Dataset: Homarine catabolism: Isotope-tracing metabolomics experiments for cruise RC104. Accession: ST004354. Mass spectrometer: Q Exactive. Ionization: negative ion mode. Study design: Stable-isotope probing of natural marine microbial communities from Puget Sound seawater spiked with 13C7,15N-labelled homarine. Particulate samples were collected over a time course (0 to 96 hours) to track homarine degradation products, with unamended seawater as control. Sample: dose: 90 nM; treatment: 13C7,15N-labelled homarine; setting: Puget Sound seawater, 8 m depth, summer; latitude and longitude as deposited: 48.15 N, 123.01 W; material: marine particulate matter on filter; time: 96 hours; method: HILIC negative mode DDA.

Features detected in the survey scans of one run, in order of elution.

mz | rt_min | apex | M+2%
196.9348 | 24.38 | 1.3e5 | -
434.8429 | 24.40 | 1.2e5 | -
65.9972 | 24.42 | 1.3e6 | -
112.0026 | 24.44 | 2.9e5 | -
61.0167 | 24.46 | 4.6e5 | -
115.0751 | 24.46 | 1.3e5 | -
390.3712 | 24.47 | 1.6e5 | -
92.0128 | 24.47 | 1.2e5 | -
61.0361 | 24.51 | 1.9e5 | -
556.8052 | 24.51 | 1.3e5 | -
167.0451 | 24.52 | 1.9e5 | -
378.8732 | 24.54 | 1.2e5 | -
61.0166 | 24.55 | 4.7e5 | -
160.9532 | 24.55 | 1.2e5 | -
61.0171 | 24.57 | 4.5e5 | -
238.9126 | 24.60 | 1.2e5 | -
115.0387 | 24.60 | 1.2e5 | -
601.8021 | 24.64 | 1.8e5 | -
118.0034 | 24.64 | 1.2e5 | -
180.0769 | 24.64 | 1.2e5 | -
107.0237 | 24.66 | 2.0e6 | -
123.0187 | 24.66 | 8.4e5 | -
65.9972 | 24.67 | 1.4e6 | -
61.0166 | 24.67 | 4.9e5 | -
696.7768 | 24.69 | 1.5e5 | -
61.0005 | 24.70 | 4.9e5 | -
95.0237 | 24.75 | 2.0e6 | -
118.0033 | 24.76 | 1.2e5 | -
454.3513 | 24.78 | 1.4e5 | -
877.7066 | 24.78 | 1.4e5 | -
213.0730 | 24.78 | 1.3e5 | -
61.0362 | 24.79 | 1.5e5 | -
716.7874 | 24.83 | 1.2e5 | -
101.0230 | 24.85 | 1.4e5 | -
123.0187 | 24.92 | 6.9e5 | -
886.7239 | 24.93 | 1.2e5 | -
381.8793 | 24.95 | 2.4e5 | -
